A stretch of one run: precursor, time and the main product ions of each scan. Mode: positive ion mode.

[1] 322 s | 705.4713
(91.0528,91)
(131.0869,94)
(133.0938,102)
(185.1328,127)
(215.1837,94)
(320.2295,94)
(355.2586,384)
(357.0644,105)
(357.1412,108)
(357.2784,999)
(358.2801,276)
(371.1712,83)
(374.2723,166)
(405.1581,88)
(464.2113,127)
(520.3548,97)
(644.0156,88)
(672.3388,91)

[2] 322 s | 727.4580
(226.1682,90)
(355.3268,78)
(413.1435,92)
(413.2673,556)
(414.1163,80)
(414.2735,97)
(415.0738,76)
(415.2871,999)
(416.2841,135)
(417.2932,88)
(427.2183,109)
(433.2952,211)
(434.3011,111)
(605.2902,88)
(703.3000,130)
(721.3062,78)
(724.3251,149)
(725.3388,367)

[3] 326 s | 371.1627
(84.0109,107)
(119.0822,75)
(133.0997,72)
(141.0704,51)
(157.1044,83)
(163.0563,83)
(189.0391,60)
(195.1025,81)
(239.1627,60)
(278.8409,75)
(346.2126,146)
(354.2575,57)
(369.3735,72)
(371.1611,999)

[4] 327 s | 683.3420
(83.0482,71)
(170.1064,74)
(245.0892,76)
(355.2496,67)
(357.1489,999)
(358.1488,212)
(359.1477,155)
(361.1385,67)
(369.1476,83)
(371.1627,818)
(372.1707,183)
(373.1677,76)
(375.1583,147)
(498.2454,100)
(502.3738,69)
(614.3046,69)
(619.4129,88)
(681.3096,131)

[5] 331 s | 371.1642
(85.0629,68)
(111.0401,59)
(133.0860,56)
(139.1130,63)
(185.0233,74)
(249.1839,50)
(254.1532,63)
(256.0006,65)
(316.9892,47)
(327.2067,65)
(346.0916,79)
(346.2131,106)
(348.0419,61)
(351.1595,70)
(354.3399,61)
(355.0662,68)
(369.2854,122)
(371.1635,999)

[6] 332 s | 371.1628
(104.0594,76)
(128.0824,82)
(169.0478,90)
(171.1410,87)
(192.9073,76)
(196.0482,55)
(203.8650,82)
(207.9988,55)
(217.1990,90)
(222.9725,58)
(237.9444,70)
(241.0910,55)
(245.2361,87)
(276.3456,76)
(319.2215,82)
(347.2039,52)
(351.2776,52)
(371.1602,999)

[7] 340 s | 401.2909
(110.1033,80)
(194.1089,74)
(285.9760,77)
(352.1819,69)
(356.9913,69)
(365.3201,50)
(379.2452,83)
(383.2404,50)
(383.2993,63)
(399.2565,80)
(399.3232,47)
(401.2872,999)

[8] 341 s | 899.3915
(117.0887,103)
(121.1069,109)
(133.1000,164)
(134.0982,103)
(168.0853,100)
(207.1206,100)
(238.8913,112)
(333.1840,109)
(385.1898,145)
(397.2354,109)
(649.0619,112)
(657.2701,96)
(689.6675,129)
(714.9511,100)
(719.0288,96)
(839.3850,177)
(897.4222,321)
(899.3948,999)

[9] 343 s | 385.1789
(157.1012,97)
(191.1874,69)
(202.0791,153)
(240.2726,194)
(293.2464,66)
(311.6645,101)
(325.0077,80)
(325.1532,73)
(342.2155,55)
(360.2307,97)
(362.2261,55)
(365.3192,83)
(382.3250,73)
(383.1624,139)
(383.1908,69)
(385.1806,999)

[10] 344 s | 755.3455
(129.0677,147)
(157.1006,132)
(198.1416,87)
(313.2216,107)
(324.1930,110)
(432.0657,115)
(516.2617,87)
(573.3036,127)
(632.3408,105)
(693.3311,147)
(693.3678,130)
(695.3136,102)
(696.3170,127)
(722.8622,95)
(731.3962,90)
(752.0867,85)
(753.3662,699)
(755.3537,999)

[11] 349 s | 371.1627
(84.0810,82)
(141.0549,53)
(171.0782,92)
(211.1206,66)
(231.1749,53)
(235.1222,53)
(238.0024,55)
(253.2209,55)
(328.1115,103)
(330.1643,53)
(355.0746,50)
(355.3389,66)
(371.1624,999)

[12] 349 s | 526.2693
(119.0801,145)
(121.0997,115)
(133.1037,140)
(139.1094,73)
(145.1037,111)
(147.1189,124)
(175.1483,80)
(203.1766,285)
(285.1828,144)
(345.1982,268)
(346.2136,115)
(403.2487,124)
(405.2317,230)
(465.2489,999)
(466.2526,314)
(523.2842,212)
(524.3016,216)
(526.2700,960)

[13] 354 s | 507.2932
(83.0887,78)
(87.0415,104)
(133.1006,121)
(135.0036,59)
(211.1534,76)
(372.1690,90)
(386.7462,78)
(389.2357,74)
(391.1580,59)
(397.1003,67)
(436.1178,59)
(440.1535,59)
(451.1984,57)
(458.1691,88)
(505.2832,94)
(505.3372,112)
(505.7590,71)
(507.2915,999)

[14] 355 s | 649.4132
(89.0609,56)
(101.0602,56)
(102.0692,73)
(155.0127,54)
(166.0945,71)
(167.0537,54)
(172.1256,60)
(273.1614,69)
(277.1864,63)
(308.2530,56)
(398.7641,65)
(471.2671,63)
(559.2313,54)
(646.4124,127)
(646.8774,110)
(647.4177,120)
(647.7206,129)
(649.4172,999)

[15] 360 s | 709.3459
(89.0592,118)
(118.9806,99)
(125.0939,91)
(133.1000,136)
(149.1027,91)
(171.1122,85)
(184.0858,99)
(299.1551,93)
(309.2156,91)
(405.3293,88)
(469.2514,118)
(591.3451,96)
(649.3250,125)
(650.9076,93)
(653.0560,99)
(684.4199,93)
(707.3646,136)
(709.3353,999)

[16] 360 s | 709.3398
(175.0938,159)
(185.1291,169)
(359.2750,111)
(369.2933,149)
(469.2523,166)
(479.2470,114)
(488.3003,118)
(507.2871,114)
(529.2745,270)
(589.2899,124)
(590.2993,121)
(649.3152,190)
(650.3179,173)
(701.0947,131)
(706.3935,173)
(707.3684,200)
(707.4167,131)
(709.3483,999)

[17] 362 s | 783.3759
(133.0836,205)
(145.0797,161)
(289.9120,111)
(293.2868,114)
(311.1737,124)
(341.2484,138)
(385.1802,158)
(421.2734,209)
(437.1881,111)
(601.3185,118)
(661.3671,155)
(663.3273,205)
(723.3589,279)
(779.4478,212)
(779.5255,185)
(781.3374,145)
(781.3989,999)
(783.3770,804)

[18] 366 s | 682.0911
(85.0996,349)
(89.0601,727)
(124.0801,231)
(133.0833,308)
(135.0802,202)
(177.1132,555)
(188.1034,837)
(221.1351,228)
(222.1421,319)
(247.2154,217)
(291.2334,217)
(342.2035,253)
(674.4209,228)
(674.7559,279)
(679.4399,239)
(680.0927,488)
(680.4336,690)
(682.0887,999)

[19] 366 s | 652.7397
(89.0585,537)
(121.0633,311)
(133.0857,679)
(146.0921,179)
(155.0998,210)
(177.1141,565)
(221.1403,324)
(232.1265,258)
(257.8161,217)
(291.2316,163)
(311.7083,217)
(330.7409,160)
(333.2118,195)
(495.2513,163)
(645.4311,163)
(650.7445,390)
(651.0767,647)
(652.7390,999)

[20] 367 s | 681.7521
(80.0541,202)
(85.0991,263)
(89.0598,962)
(124.0799,196)
(133.0835,898)
(165.0912,536)
(177.1116,270)
(247.2062,217)
(254.1453,380)
(291.2306,276)
(407.2092,230)
(451.2196,340)
(495.2576,193)
(674.4355,224)
(676.4119,300)
(677.0744,196)
(680.0883,242)
(681.7489,999)

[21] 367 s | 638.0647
(85.1005,207)
(89.0580,636)
(102.0659,157)
(133.0858,898)
(144.0785,244)
(175.0941,168)
(177.1102,705)
(188.1046,210)
(243.1537,169)
(247.2045,162)
(254.1421,261)
(291.2317,224)
(407.2051,209)
(630.3998,156)
(632.3907,170)
(636.0674,367)
(636.3995,219)
(638.0558,999)

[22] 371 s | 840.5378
(227.1992,32)
(228.2032,22)
(639.3591,34)
(836.5818,18)
(837.5071,63)
(837.5834,15)
(838.0048,50)
(838.5055,23)
(840.5377,999)

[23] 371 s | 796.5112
(89.0588,13)
(177.1100,16)
(227.2011,30)
(228.2030,20)
(595.3252,27)
(792.5539,24)
(793.4756,90)
(793.9783,80)
(794.4814,52)
(796.5123,999)

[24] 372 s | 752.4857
(89.0598,14)
(133.0856,14)
(177.1101,14)
(227.1992,21)
(228.2072,19)
(551.3039,31)
(749.4492,76)
(749.9533,88)
(750.4537,43)
(750.9599,15)
(752.4851,999)

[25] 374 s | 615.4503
(89.0592,41)
(133.0850,56)
(177.1120,30)
(227.2007,999)
(228.2039,148)
(419.2254,21)
(597.4211,192)
(598.4240,69)
(615.4503,216)

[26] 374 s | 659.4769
(89.0590,49)
(133.0851,59)
(177.1118,20)
(227.2006,999)
(228.2042,141)
(463.2500,22)
(641.4471,116)
(642.4527,35)
(659.4770,191)

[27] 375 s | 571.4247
(89.0589,46)
(133.0852,56)
(177.1124,22)
(227.2006,999)
(228.2041,155)
(553.3952,153)
(554.3975,43)
(571.4244,95)

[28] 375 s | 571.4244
(89.0592,37)
(133.0854,45)
(177.1112,27)
(227.2002,999)
(228.2038,156)
(553.3946,227)
(554.3978,70)
(571.4238,152)

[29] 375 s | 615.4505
(89.0591,47)
(133.0848,56)
(177.1120,22)
(227.2004,999)
(228.2043,154)
(597.4212,140)
(598.4240,56)
(615.4498,143)

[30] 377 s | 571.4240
(89.0585,42)
(133.0859,39)
(177.1126,28)
(227.2005,999)
(228.2035,162)
(553.3941,202)
(554.3983,74)
(571.4244,119)

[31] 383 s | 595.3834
(89.0604,33)
(119.0920,16)
(120.0816,15)
(133.0872,71)
(165.0910,16)
(175.0988,25)
(215.0950,15)
(230.1140,25)
(291.2342,23)
(346.2100,14)
(431.0157,15)
(433.9636,14)
(476.3329,20)
(509.2667,38)
(521.2878,15)
(588.9032,21)
(593.0282,19)
(595.3811,999)

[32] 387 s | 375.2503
(89.0602,107)
(95.0830,55)
(161.1310,55)
(163.1055,61)
(177.1282,49)
(179.1759,164)
(201.1655,49)
(227.1962,109)
(237.2006,45)
(239.1951,105)
(248.0994,38)
(249.1010,59)
(262.2572,34)
(275.1094,47)
(299.2231,49)
(357.2753,40)
(372.9189,61)
(375.2527,999)

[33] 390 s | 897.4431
(133.0938,116)
(477.3029,80)
(537.3186,145)
(597.3487,145)
(657.3586,130)
(717.3891,121)
(777.4100,80)
(778.4138,83)
(835.4490,121)
(837.4109,166)
(838.4342,105)
(893.4722,88)
(893.5829,149)
(894.5720,115)
(895.2523,110)
(895.4623,533)
(895.5421,88)
(897.4514,999)

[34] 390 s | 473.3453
(93.0685,45)
(107.0818,40)
(119.0870,45)
(133.0818,52)
(204.1588,71)
(212.9528,50)
(217.2007,39)
(233.2288,120)
(234.1828,40)
(251.0490,58)
(282.2178,65)
(285.0829,39)
(329.1612,31)
(345.0042,36)
(452.3888,37)
(470.7891,46)
(471.2800,47)
(473.3429,999)

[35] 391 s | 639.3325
(105.0711,41)
(119.0855,45)
(133.0851,54)
(175.1454,40)
(257.2241,72)
(258.2393,36)
(397.2706,82)
(399.2383,47)
(459.2719,127)
(517.3187,95)
(519.2908,108)
(520.2961,96)
(577.3282,57)
(578.3372,66)
(579.3183,244)
(580.3207,142)
(637.3543,169)
(639.3362,999)

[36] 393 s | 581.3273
(81.0699,99)
(87.0446,91)
(89.0590,93)
(102.0667,86)
(133.0858,150)
(201.1666,86)
(257.2456,164)
(291.9787,101)
(303.1374,99)
(338.2209,106)
(401.2736,246)
(462.2820,112)
(463.2770,114)
(521.2914,93)
(522.3099,169)
(579.2617,127)
(579.3257,158)
(581.3342,999)

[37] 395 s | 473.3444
(81.0708,37)
(109.1017,50)
(117.0881,37)
(132.1441,36)
(175.1342,126)
(195.1403,37)
(251.0076,37)
(251.0481,36)
(262.9817,37)
(355.2162,45)
(355.2643,52)
(363.1711,45)
(420.9219,42)
(444.2287,39)
(452.3407,39)
(466.8321,39)
(471.2816,40)
(473.3439,999)

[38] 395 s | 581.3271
(144.0627,65)
(145.0957,48)
(177.1137,79)
(187.1029,56)
(237.9732,55)
(241.2166,184)
(242.2117,77)
(353.1947,60)
(401.2617,178)
(401.7715,58)
(461.2906,173)
(462.2877,60)
(518.2793,61)
(521.3008,239)
(578.3876,100)
(579.3289,87)
(579.3699,145)
(581.3328,999)

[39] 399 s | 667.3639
(105.0667,72)
(119.0854,40)
(221.1414,43)
(227.1992,110)
(254.1556,37)
(285.2563,42)
(292.2418,38)
(307.2670,56)
(325.2756,54)
(487.3079,125)
(547.3250,66)
(607.3509,176)
(608.3533,111)
(609.3718,38)
(623.4104,43)
(664.4840,47)
(665.3822,217)
(667.3703,999)

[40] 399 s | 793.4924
(86.0970,27)
(89.0578,34)
(155.0818,25)
(187.1436,26)
(227.2064,63)
(256.1774,30)
(310.2615,34)
(323.2235,26)
(341.2567,26)
(429.3013,37)
(447.3160,37)
(730.4041,33)
(735.3986,26)
(789.5413,29)
(790.5411,42)
(790.5847,47)
(791.4993,56)
(793.4937,999)

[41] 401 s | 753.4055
(89.0583,67)
(117.0954,37)
(145.1040,38)
(291.2356,43)
(453.3072,62)
(513.3221,85)
(573.3455,60)
(633.3657,67)
(691.3858,54)
(692.4059,39)
(693.3782,138)
(694.3808,96)
(749.4642,371)
(750.4738,297)
(751.1144,53)
(751.4181,231)
(751.4411,244)
(753.4034,999)

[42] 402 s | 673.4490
(85.0998,43)
(121.1002,46)
(132.0722,40)
(133.0872,58)
(177.1701,43)
(241.1967,45)
(243.1505,43)
(273.0468,41)
(287.1740,40)
(353.2270,40)
(385.2149,53)
(505.4154,41)
(511.9757,53)
(537.3400,50)
(639.3970,44)
(665.5159,55)
(671.4099,40)
(673.4517,999)

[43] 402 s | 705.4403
(89.0585,41)
(135.1167,42)
(144.0748,46)
(155.1025,33)
(159.1124,62)
(177.1144,38)
(184.0720,53)
(194.0505,42)
(227.2022,52)
(254.1513,35)
(265.1676,46)
(322.3073,44)
(328.2193,37)
(361.1798,43)
(702.4459,43)
(703.3655,35)
(703.4449,39)
(705.4385,999)

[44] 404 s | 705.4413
(89.0559,150)
(99.1213,90)
(124.0779,76)
(135.0957,80)
(177.1154,234)
(184.0704,123)
(245.1336,99)
(291.2361,101)
(423.2778,111)
(482.3010,76)
(494.2631,92)
(566.5554,152)
(574.3264,97)
(647.3788,84)
(697.3629,84)
(701.7554,109)
(703.4221,109)
(705.4370,999)

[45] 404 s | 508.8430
(85.1022,42)
(89.0606,98)
(133.0847,96)
(142.0258,90)
(177.1139,37)
(188.1061,48)
(210.1185,59)
(227.2008,101)
(255.2331,999)
(256.2368,57)
(327.2009,46)
(369.3495,47)
(447.2732,46)
(465.3538,37)
(500.3339,47)
(506.3195,50)
(507.3018,174)
(508.8368,68)

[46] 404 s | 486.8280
(95.0826,75)
(113.0583,45)
(133.0842,139)
(137.1315,109)
(144.0085,47)
(161.1198,46)
(199.1292,69)
(211.2035,63)
(255.2318,999)
(256.2349,286)
(276.1509,53)
(293.2509,69)
(307.2654,49)
(336.1371,46)
(372.6813,57)
(373.2141,65)
(478.3264,63)
(485.3151,139)

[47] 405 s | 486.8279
(102.0686,35)
(133.0863,145)
(135.1140,34)
(155.0992,38)
(164.1753,29)
(182.0952,35)
(222.0864,53)
(231.1416,38)
(233.2184,30)
(254.1432,53)
(255.2312,999)
(256.2349,160)
(291.2661,31)
(293.2482,46)
(315.2208,54)
(351.2883,32)
(373.2082,34)
(485.2811,54)

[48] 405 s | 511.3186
(85.1061,39)
(89.0590,39)
(142.0273,43)
(155.1018,36)
(166.0882,32)
(186.1171,32)
(196.1740,34)
(215.1471,36)
(227.2002,294)
(228.2069,56)
(255.2317,756)
(256.2428,51)
(288.8752,34)
(302.2054,41)
(315.7225,42)
(395.2257,64)
(509.3016,124)
(511.3209,999)

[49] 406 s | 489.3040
(123.1145,40)
(166.0885,71)
(167.1313,31)
(210.1167,31)
(211.2084,31)
(227.1996,63)
(233.2267,39)
(255.2312,629)
(256.2356,135)
(353.2673,61)
(363.1755,35)
(384.2489,34)
(413.2866,46)
(478.3142,80)
(478.3500,28)
(481.2565,31)
(487.3613,216)
(489.3081,999)

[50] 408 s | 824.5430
(255.2303,33)
(256.2379,15)
(595.3284,22)
(820.5891,24)
(821.5953,14)
(824.5438,999)

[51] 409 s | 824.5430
(255.2307,43)
(595.3329,17)
(820.5880,21)
(821.5907,14)
(824.5430,999)

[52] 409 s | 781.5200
(779.5135,999)
(781.5197,120)

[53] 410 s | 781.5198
(779.5133,999)
(781.5200,103)

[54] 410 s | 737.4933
(735.4871,999)
(737.4926,115)

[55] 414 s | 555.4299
(89.0591,22)
(133.0866,40)
(255.2321,999)
(256.2354,191)
(537.4009,180)
(538.4041,62)
(555.4301,86)

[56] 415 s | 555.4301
(89.0584,28)
(133.0856,26)
(177.1123,22)
(255.2319,999)
(256.2357,181)
(537.4016,173)
(538.4017,60)
(555.4331,64)

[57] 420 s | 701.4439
(143.0892,45)
(182.1580,49)
(184.0750,59)
(186.1519,43)
(201.1612,42)
(203.1686,42)
(227.2091,50)
(287.1507,42)
(288.9579,45)
(298.1666,47)
(461.3087,45)
(469.2488,59)
(581.0713,42)
(645.4317,53)
(659.4612,55)
(698.4297,66)
(699.4351,42)
(701.4462,999)

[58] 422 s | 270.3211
(188.9176,56)
(212.0822,59)
(227.0646,62)
(230.1389,81)
(247.2225,87)
(268.8039,69)
(270.3173,999)

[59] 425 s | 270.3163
(85.1039,98)
(113.1312,49)
(135.0845,46)
(148.0953,67)
(155.9758,121)
(156.0109,57)
(183.1723,62)
(253.2137,49)
(254.2506,41)
(270.3187,999)

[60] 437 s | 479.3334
(87.0426,98)
(98.9829,256)
(133.0825,205)
(165.0921,84)
(177.0791,87)
(187.1466,101)
(200.0809,84)
(271.2233,64)
(283.2616,222)
(284.2628,118)
(309.2552,87)
(318.0254,87)
(371.2574,61)
(437.2230,94)
(463.1777,67)
(479.3377,999)

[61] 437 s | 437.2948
(85.1006,41)
(89.0575,55)
(98.9834,999)
(116.9932,130)
(126.0489,47)
(133.0622,55)
(175.1333,55)
(177.1094,63)
(241.2018,59)
(255.0616,65)
(269.2455,61)
(281.1264,39)
(355.3174,41)
(377.2646,102)
(421.3199,57)
(435.2661,43)
(435.3006,87)
(435.3768,53)

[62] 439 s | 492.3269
(98.9852,102)
(126.0929,77)
(133.0842,134)
(147.0806,91)
(161.0785,83)
(164.9320,145)
(183.1638,100)
(210.1145,80)
(232.1253,83)
(279.1456,97)
(283.1714,102)
(283.2632,999)
(284.2714,151)
(285.2624,154)
(358.2017,83)
(489.8242,83)
(490.3909,137)
(490.8007,94)

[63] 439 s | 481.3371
(80.0561,73)
(87.0438,62)
(89.0550,165)
(97.1001,40)
(102.0689,52)
(133.0877,182)
(134.0894,44)
(155.0989,51)
(168.1002,41)
(177.1160,141)
(214.0564,54)
(239.2387,41)
(283.1760,51)
(283.2628,999)
(284.2740,98)
(360.7219,44)
(467.4446,51)
(479.3327,41)

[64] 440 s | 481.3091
(89.0593,102)
(109.1012,17)
(131.0723,22)
(133.0846,74)
(134.0853,19)
(155.1085,15)
(177.1117,50)
(188.1136,14)
(199.1273,16)
(221.1403,33)
(239.2354,46)
(283.1703,15)
(283.2636,591)
(284.2675,77)
(285.2718,29)
(445.8680,15)
(470.3128,15)
(481.3067,999)

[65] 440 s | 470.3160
(89.0606,165)
(95.0843,68)
(109.1003,54)
(124.1237,60)
(133.0871,126)
(188.1031,60)
(200.1174,58)
(239.2348,78)
(281.2442,58)
(282.2410,60)
(283.2626,999)
(284.2648,256)
(285.1857,56)
(357.2071,58)
(421.0263,66)
(467.7826,58)
(468.3215,58)
(470.3155,213)

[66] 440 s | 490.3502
(89.0587,46)
(133.0855,64)
(144.0819,57)
(166.0901,94)
(177.1087,76)
(188.0992,48)
(206.1092,48)
(212.2435,41)
(219.1258,48)
(283.2632,999)
(284.2664,192)
(285.2773,44)
(289.1693,41)
(377.2007,46)
(488.1840,43)
(488.2514,48)
(488.2987,185)
(488.8045,148)

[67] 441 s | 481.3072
(89.0611,37)
(123.1087,10)
(133.0848,47)
(164.1031,12)
(177.1126,30)
(188.1057,12)
(199.1244,10)
(210.1194,17)
(219.1237,14)
(232.1277,9)
(243.1587,12)
(283.2100,9)
(283.2649,287)
(283.3470,10)
(284.2666,100)
(479.3076,17)
(479.5095,9)
(481.3083,999)

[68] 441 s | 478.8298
(89.0580,145)
(116.9926,51)
(133.0838,102)
(146.0916,48)
(171.1333,57)
(177.1141,96)
(186.1137,44)
(221.1395,104)
(239.2368,155)
(283.2631,999)
(284.2673,123)
(303.1636,44)
(318.1711,42)
(378.1866,55)
(379.2946,44)
(403.6967,58)
(452.3391,68)
(463.2215,44)

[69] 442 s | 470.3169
(89.0581,176)
(97.0997,138)
(98.1041,88)
(113.0633,141)
(133.0849,167)
(140.1130,91)
(162.9126,100)
(188.1024,100)
(205.1990,85)
(283.2626,999)
(284.2750,382)
(289.2504,126)
(299.2594,82)
(302.3019,82)
(304.1355,88)
(333.1929,156)
(467.5393,173)
(470.3186,291)

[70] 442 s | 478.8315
(98.9897,133)
(111.1152,89)
(155.1028,104)
(199.1754,126)
(227.0419,107)
(232.1251,117)
(240.2390,79)
(283.2609,999)
(284.2651,253)
(298.1764,139)
(308.1139,79)
(325.8056,82)
(364.1717,95)
(429.2613,82)
(435.2706,85)
(454.2186,104)
(458.2956,79)
(476.4994,79)

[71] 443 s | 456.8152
(89.0606,94)
(133.0870,130)
(156.1452,91)
(171.1420,127)
(177.1193,91)
(199.1711,85)
(200.1555,91)
(221.1400,166)
(224.1236,85)
(233.1314,78)
(283.2635,999)
(329.1929,104)
(349.1830,78)
(351.2792,85)
(390.7616,78)
(438.3444,91)
(454.3120,117)
(455.2682,133)

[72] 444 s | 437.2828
(85.1024,57)
(89.0578,98)
(96.0885,50)
(98.9844,656)
(116.9962,182)
(151.0975,59)
(267.0993,57)
(283.2647,284)
(284.2730,59)
(309.1888,50)
(310.1973,50)
(355.2726,55)
(372.8105,61)
(375.2000,54)
(385.2473,59)
(418.1650,61)
(434.7091,98)
(437.2842,999)

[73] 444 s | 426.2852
(81.0700,563)
(85.0948,512)
(89.0574,999)
(109.1005,666)
(140.9728,871)
(144.0777,589)
(165.0874,589)
(188.0978,768)
(203.1069,461)
(225.1842,640)
(239.1615,743)
(239.2000,563)
(257.1899,410)
(283.0239,435)
(283.2664,871)
(284.2649,615)
(328.1222,973)
(402.7519,615)

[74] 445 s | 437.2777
(89.0575,39)
(90.0614,49)
(95.0858,68)
(98.9835,999)
(133.0916,52)
(137.1302,68)
(221.1486,88)
(221.9724,47)
(227.2054,59)
(267.1718,125)
(284.2758,41)
(322.8004,41)
(377.2407,52)
(377.2656,86)
(408.1481,39)
(434.7624,35)
(434.8353,41)
(435.2589,39)

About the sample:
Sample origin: Homo sapiens
Instrument: maXis
Study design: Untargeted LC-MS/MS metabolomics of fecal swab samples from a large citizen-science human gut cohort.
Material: feces
Clinical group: healthy
Extract: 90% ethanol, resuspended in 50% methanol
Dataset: AmericanGut3K dataset
Keywords: Fecal
